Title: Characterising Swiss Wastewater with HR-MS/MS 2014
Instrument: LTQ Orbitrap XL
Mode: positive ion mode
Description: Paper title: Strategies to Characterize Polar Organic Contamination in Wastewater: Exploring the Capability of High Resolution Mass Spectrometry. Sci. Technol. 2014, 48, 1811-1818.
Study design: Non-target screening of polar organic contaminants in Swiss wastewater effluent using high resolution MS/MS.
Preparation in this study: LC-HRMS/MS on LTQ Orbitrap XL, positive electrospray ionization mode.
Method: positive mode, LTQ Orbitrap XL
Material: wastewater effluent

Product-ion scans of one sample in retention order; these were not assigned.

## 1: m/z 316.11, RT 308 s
Large (over 15%): 182.2054 / 206.9396 / 213.9861 / 258.2558 / 262.8898 / 263.1265 / 281.1380 / 316.1144

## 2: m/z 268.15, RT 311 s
Large (over 15%): 249.9715 / 250.9402 | Small (up to 15%): 115.9332 / 180.9078 / 190.9229 / 192.0002 / 194.0829 / 204.0085 / 205.0653 / 208.0305 / 211.9980 / 218.1170 / 218.9900 / 221.9936 / 222.9661 / 223.9263 / 225.9402 / 232.0078 / 232.9589 / 235.9145 / 236.9855 / 240.0523

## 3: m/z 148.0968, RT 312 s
Large (over 15%): 106.9245 / 107.9910 / 121.9302 / 132.0096 / 132.9695 / 135.0869 | Small (up to 15%): 58.0833 / 73.9618 / 78.9276 / 83.0444 / 94.0833 / 104.0335 / 116.8722 / 117.9421

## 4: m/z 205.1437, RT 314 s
Large (over 15%): 138.8381 / 146.9058 / 160.9082 / 178.9184 / 188.8805 / 191.8524 | Small (up to 15%): 116.9831 / 122.9495 / 128.8376 / 132.9925 / 134.8806 / 137.0378 / 143.0222 / 144.8716 / 146.0659 / 148.9301 / 150.9958 / 162.9825 / 165.0257 / 170.8964 / 174.9796 / 176.9091 / 189.9918

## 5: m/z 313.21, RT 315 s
Large (over 15%): 243.9391 / 265.0247 / 267.0137 / 294.9035 / 295.9560 | Small (up to 15%): 161.0010 / 194.8967 / 195.9779 / 212.9736 / 220.9466 / 222.0212 / 222.9833 / 224.0027 / 225.0070 / 230.9431 / 232.9909 / 235.0319 / 239.0470 / 242.0103 / 242.9991 / 246.9903 / 248.9868 / 251.0625 / 252.9374 / 255.1373 / 263.0991 / 264.0032 / 268.0385 / 269.0721 / 269.9460 / 270.9698 / 277.0097 / 277.8930 / 281.0561 / 285.0270 / 298.0278

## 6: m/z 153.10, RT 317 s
Large (over 15%): 110.9402 / 124.9158 / 135.0461 | Small (up to 15%): 83.9569 / 92.9101 / 97.0077 / 107.0193 / 107.8939 / 109.0183

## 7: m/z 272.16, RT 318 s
Large (over 15%): 212.0583 / 226.0118 / 240.0742 / 244.0763 / 254.0122 / 254.8884 / 256.9319 | Small (up to 15%): 172.0022 / 178.0815 / 184.1140 / 185.9290 / 190.0546 / 196.0844 / 196.9736 / 198.1935 / 199.0440 / 202.0074 / 208.0379 / 208.9046 / 210.0114 / 211.0790 / 213.0903 / 213.9781 / 215.1278 / 215.9948 / 225.0339 / 227.0279 / 227.9837 / 228.9834 / 230.1664 / 235.8537 / 237.0010 / 239.1501 / 241.0547 / 241.9864 / 242.9807

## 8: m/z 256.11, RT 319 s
Large (over 15%): 237.9746 / 238.9569 | Small (up to 15%): 147.9853 / 158.8500 / 164.8985 / 165.8176 / 166.9457 / 171.8778 / 173.9041 / 178.9513 / 183.8585 / 185.8181 / 186.9093 / 192.9398 / 195.9462 / 210.0318 / 210.8565 / 211.9994 / 213.9546 / 219.8819 / 220.9148 / 223.9112 / 227.9419 / 241.0246

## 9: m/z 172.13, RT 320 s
Large (over 15%): 143.9827 / 153.9530 / 155.0017 | Small (up to 15%): 71.9349 / 74.0853 / 84.0833 / 88.8700 / 92.8787 / 95.0729 / 124.9167 / 125.8618 / 126.8382 / 128.0700 / 136.0833 / 142.8843

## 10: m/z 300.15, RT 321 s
Large (over 15%): 217.9675 / 254.0131 / 256.0641 / 271.9743 / 282.0136 / 282.9971 | Small (up to 15%): 146.1216 / 151.0442 / 152.0574 / 161.0375 / 163.9021 / 185.9603 / 190.0172 / 200.0968 / 201.0151 / 214.2225 / 216.9897 / 220.9383 / 224.9858 / 225.9285 / 228.1729 / 230.0526 / 236.1715 / 238.0590 / 239.9935 / 241.0515 / 242.0896 / 244.0586 / 252.0706 / 255.0697 / 257.9348 / 264.0738 / 264.9571 / 268.0232 / 270.9380 / 285.0674

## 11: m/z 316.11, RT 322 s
Large (over 15%): 167.9489 / 270.0562 / 280.8839 / 283.0743 / 297.9929 / 298.9431 | Small (up to 15%): 136.0251 / 148.9057 / 159.0231 / 175.1851 / 176.1081 / 183.8384 / 185.9444 / 189.9760 / 213.0602 / 216.0961 / 218.8828 / 229.8814 / 234.1836 / 236.2222 / 243.9687 / 246.0509 / 252.1550 / 255.9783 / 257.0213 / 258.0723 / 260.0601 / 262.9850 / 272.0394 / 272.9820 / 274.1072 / 280.1447 / 282.1356 / 283.9533 / 288.0044 / 301.0065

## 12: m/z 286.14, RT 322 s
Large (over 15%): 225.9866 / 240.0221 / 242.0482 / 257.9496 / 267.9770 / 269.0211 / 271.1516 | Small (up to 15%): 123.9929 / 141.9940 / 146.9090 / 153.9838 / 186.0348 / 189.9661 / 197.0419 / 197.8118 / 200.1650 / 201.0162 / 203.9530 / 210.0580 / 210.8949 / 211.9606 / 212.9414 / 214.0498 / 216.0644 / 224.0560 / 226.9422 / 228.0110 / 230.0858 / 239.1677 / 241.0736 / 244.0979 / 250.0429 / 252.9781 / 253.9697 / 256.1940 / 256.9915

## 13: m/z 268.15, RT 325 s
Large (over 15%): 222.1049 / 249.9987 / 250.9117 | Small (up to 15%): 115.9688 / 119.9632 / 140.8899 / 154.0858 / 169.0334 / 176.9022 / 180.0210 / 182.9600 / 190.8877 / 194.0779 / 195.9583 / 204.0389 / 207.9858 / 212.0210 / 218.0431 / 223.0862 / 224.0120 / 225.9427 / 232.1684 / 233.0198 / 236.0569 / 238.0342 / 239.9651 / 253.0391

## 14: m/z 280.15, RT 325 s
Large (over 15%): 233.9660 / 251.8871 / 261.9691 / 262.9081 | Small (up to 15%): 139.9839 / 140.8868 / 179.9730 / 180.9198 / 182.0253 / 190.9900 / 192.0391 / 194.1204 / 196.0119 / 197.8551 / 206.0237 / 208.1064 / 216.1145 / 218.0634 / 218.9340 / 219.9583 / 221.1215 / 222.0530 / 224.0026 / 226.8751 / 235.0221 / 235.9839 / 236.9899 / 238.0882 / 244.0444 / 244.9820 / 247.8901 / 265.0424

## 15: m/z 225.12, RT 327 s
Large (over 15%): 153.0167 / 178.8622 / 180.9756 / 182.9665 / 196.9157 / 206.9510 | Small (up to 15%): 124.9604 / 136.9934 / 138.9284 / 144.8314 / 147.0632 / 151.0874 / 152.0725 / 160.8854 / 162.9722 / 165.0794 / 166.9113 / 168.0567 / 169.0068 / 176.9149 / 180.0740 / 181.9462 / 188.9902 / 192.9481 / 208.0700 / 209.9425

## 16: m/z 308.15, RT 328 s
Large (over 15%): 152.0257 / 170.0363 / 198.0311 | Small (up to 15%): 125.0146 / 151.0748 / 165.0742 / 169.0049

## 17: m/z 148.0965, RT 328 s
Large (over 15%): 104.9150 / 107.1394 / 108.0290 / 122.0529 / 132.0265 | Small (up to 15%): 79.0377 / 81.9167 / 119.0272

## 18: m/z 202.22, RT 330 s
Large (over 15%): 141.9794 / 173.9937 / 183.9507 / 186.9494 | Small (up to 15%): 118.9658 / 119.9747 / 132.0477 / 145.0973 / 145.9205 / 156.0267 / 158.9990 / 160.0409 / 169.8947 / 172.0834 / 185.0241 / 186.0691

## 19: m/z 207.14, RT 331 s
Large (over 15%): 72.9008 / 116.9247 / 130.8934 / 188.9297 / 191.8740 | Small (up to 15%): 114.9385 / 146.9776 / 161.0062 / 174.8849 / 179.0215

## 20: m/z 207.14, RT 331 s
Large (over 15%): 73.0643 / 121.0279 / 137.0228 / 192.0410 | Small (up to 15%): 59.0485 / 102.8722 / 105.0696 / 107.1422 / 117.0700 / 118.0406 / 119.0484 / 125.1445 / 133.0631 / 136.0516 / 142.8431 / 146.0356 / 147.0431 / 151.0747 / 161.0593 / 164.0466 / 174.0306 / 175.0366

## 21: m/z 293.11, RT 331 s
Large (over 15%): 246.9480 / 265.0287 / 275.0272 / 278.0675 | Small (up to 15%): 123.9305 / 136.9996 / 168.8726 / 192.9758 / 205.0601 / 206.9386 / 209.0133 / 217.0853 / 218.9742 / 229.1151 / 230.8892 / 232.9884 / 234.9347 / 235.9476 / 236.9267 / 248.0042 / 249.0212 / 251.0213 / 256.9384 / 261.0448 / 263.9731 / 276.0211

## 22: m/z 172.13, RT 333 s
Large (over 15%): 74.0058 / 90.0809 / 92.8627 / 112.0727 / 127.8792 / 139.8894 / 143.8852 / 153.9630 | Small (up to 15%): 70.9563 / 72.0310 / 87.9988 / 88.9255 / 96.8712 / 98.0434 / 99.0785 / 101.9343 / 114.0079 / 136.0320 / 145.0772 / 154.9280 / 156.8688

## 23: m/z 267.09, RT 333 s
Large (over 15%): 248.9530 | Small (up to 15%): 115.9655 / 116.9060 / 162.9220 / 179.0408 / 188.9961 / 189.9245 / 202.9966 / 206.9269 / 210.9952 / 220.9728 / 222.9274 / 224.9819 / 225.9529 / 230.9535 / 232.1014 / 234.9869 / 236.0530 / 238.9515 / 249.9934 / 251.8763

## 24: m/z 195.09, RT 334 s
Large (over 15%): 137.9751 / 148.9305 / 167.0771 / 176.9501 | Small (up to 15%): 89.0005 / 107.0064 / 121.0766 / 123.0199 / 124.0525 / 124.9650 / 131.0544 / 132.9533 / 134.9081 / 138.9919 / 150.9555 / 151.8528 / 152.9816 / 162.9500 / 165.0293 / 179.8510

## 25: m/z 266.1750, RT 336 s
Large (over 15%): 232.9725 / 235.9690 / 249.9920 / 250.9371 | Small (up to 15%): 116.0436 / 161.0846 / 180.0669 / 181.9323 / 189.9982 / 190.9688 / 191.9441 / 204.0115 / 205.0305 / 206.1279 / 208.0176 / 210.0255 / 211.9040 / 222.0497 / 223.0299 / 224.0544 / 225.0440 / 225.9659 / 227.0488 / 232.0147 / 240.0723 / 253.1458

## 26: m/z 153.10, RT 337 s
Large (over 15%): 106.9468 / 108.9283 / 124.8932 / 134.8925 | Small (up to 15%): 83.9125 / 92.9305 / 95.0054 / 111.0416 / 122.9464 / 136.1599

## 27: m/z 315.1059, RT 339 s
Large (over 15%): 155.9487 / 156.8947 / 159.8600 / 160.8803 / 217.8341 / 218.8971 / 248.9946 / 249.9836 / 297.9525 | Small (up to 15%): 95.8597 / 96.8952 / 111.8422 / 112.9496 / 216.0658 / 220.0271 / 252.0797 / 256.0741 / 270.0447 / 271.0345 / 271.8218 / 273.0414 / 279.9922 / 284.0137 / 287.8838 / 298.9995 / 300.9935

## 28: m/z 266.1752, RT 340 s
Large (over 15%): 232.9890 / 235.9573 / 250.0044 / 250.9116 | Small (up to 15%): 122.9429 / 182.0958 / 184.0117 / 190.0278 / 190.8749 / 203.9665 / 205.0764 / 206.0697 / 207.9635 / 210.0678 / 221.9592 / 224.0755 / 225.9395 / 231.9538 / 239.9688 / 252.9596

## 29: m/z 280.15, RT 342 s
Large (over 15%): 127.9856 / 164.8868 / 192.8471 / 234.0154 / 251.9308 / 262.0301 / 262.9520 | Small (up to 15%): 87.9619 / 136.9425 / 145.9794 / 159.9428 / 192.0366 / 194.1261 / 201.8007 / 206.0055 / 207.2254 / 208.0283 / 211.8657 / 216.0138 / 216.9540 / 217.8450 / 218.8818 / 220.0354 / 224.0314 / 234.9708 / 236.0016 / 237.9870 / 244.0451 / 244.9229 / 247.9381 / 249.9619 / 251.0434 / 265.0546

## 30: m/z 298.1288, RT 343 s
Large (over 15%): 254.0315 / 267.9135 / 272.1042 / 282.0012 / 283.0148 | Small (up to 15%): 139.9072 / 160.1614 / 196.9572 / 200.0582 / 201.9970 / 209.9775 / 210.8259 / 211.9272 / 213.1624 / 214.8454 / 218.1125 / 219.0087 / 223.9852 / 225.0058 / 226.0471 / 226.9394 / 227.9229 / 230.1383 / 240.0848 / 241.0227 / 242.0326 / 254.9745 / 256.1929 / 258.0491 / 264.0433 / 264.7352 / 268.8334 / 270.0679 / 271.0635 / 284.9969 / 286.0390

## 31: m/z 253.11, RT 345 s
Large (over 15%): 209.9610 / 217.0530 / 234.9479 | Small (up to 15%): 106.8865 / 111.0052 / 118.9588 / 124.8537 / 132.9422 / 146.9502 / 150.9146 / 158.9557 / 160.9546 / 165.0323 / 168.9555 / 175.0256 / 176.9422 / 178.9451 / 188.9388 / 191.0832 / 192.9693 / 195.0081 / 196.9783 / 198.9418 / 206.9792 / 208.9152 / 221.0003 / 224.9361 / 235.9278

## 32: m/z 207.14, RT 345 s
Large (over 15%): 72.8832 / 130.8950 / 188.9219 | Small (up to 15%): 116.9577 / 134.9985 / 146.9971 / 148.9254 / 150.9782 / 161.0703 / 164.9254 / 174.9761 / 178.9246 / 191.9291

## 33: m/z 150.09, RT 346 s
Large (over 15%): 91.0265 / 105.0955 / 107.0380 / 122.0427 / 132.0101 / 133.0088 | Small (up to 15%): 65.8849 / 72.0421 / 73.0028 / 76.9036 / 85.0429 / 86.9167 / 93.8614 / 105.8587 / 116.9471 / 118.1148 / 119.0282 / 119.8657 / 120.8419 / 135.0419

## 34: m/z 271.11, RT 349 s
Large (over 15%): 180.0805 / 182.0963 / 210.0911 | Small (up to 15%): 79.0581 / 119.0844 / 165.0879 / 181.0876 / 208.0758 / 236.0699 / 268.9917

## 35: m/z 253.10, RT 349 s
Large (over 15%): 206.9586 / 209.9397 / 216.9507 / 234.9767 / 235.9021 | Small (up to 15%): 118.9327 / 133.0058 / 150.9688 / 161.0251 / 168.9368 / 171.0295 / 174.9457 / 176.9721 / 179.0047 / 188.9684 / 191.0010 / 193.0473 / 195.0728 / 196.9810 / 208.9975 / 210.9450 / 220.9276 / 225.0731

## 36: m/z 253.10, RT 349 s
Large (over 15%): 180.0806 / 182.0962 / 210.0912 | Small (up to 15%): 181.0885 / 236.0709

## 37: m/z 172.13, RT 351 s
Large (over 15%): 89.8672 / 97.8659 / 111.9596 / 126.0137 / 127.9142 / 139.9647 / 153.9574 / 154.9257 | Small (up to 15%): 70.0862 / 71.9459 / 87.9237 / 88.9551 / 92.8601 / 95.9215 / 98.8978 / 100.0277 / 101.8946 / 107.8511 / 110.0398 / 113.9896 / 115.8964 / 136.0519 / 137.1674 / 138.1204 / 144.0407 / 157.0274

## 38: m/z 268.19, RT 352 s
Large (over 15%): 207.9764 / 232.9571 / 235.9559 / 250.0130 / 250.9278 | Small (up to 15%): 116.0231 / 180.0513 / 190.0107 / 191.9403 / 193.8646 / 195.1075 / 196.9738 / 203.9231 / 206.0772 / 211.9869 / 221.9981 / 223.0630 / 224.0611 / 224.9787 / 225.9592 / 231.9567 / 239.0380 / 239.9588 / 253.0758

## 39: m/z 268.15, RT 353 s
Large (over 15%): 207.9203 / 249.9865 / 250.9309 | Small (up to 15%): 189.9120 / 191.9743 / 194.0782 / 204.0093 / 211.8359 / 221.9923 / 222.9308 / 223.9814 / 225.0912 / 226.0071 / 232.0067 / 233.0366 / 235.9933 / 239.1326 / 240.1230 / 252.9870

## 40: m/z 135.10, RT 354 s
Large (over 15%): 58.9227 / 73.0617 / 88.8984 / 92.9024 / 104.8781 / 107.0175 | Small (up to 15%): 86.9167 / 115.0000
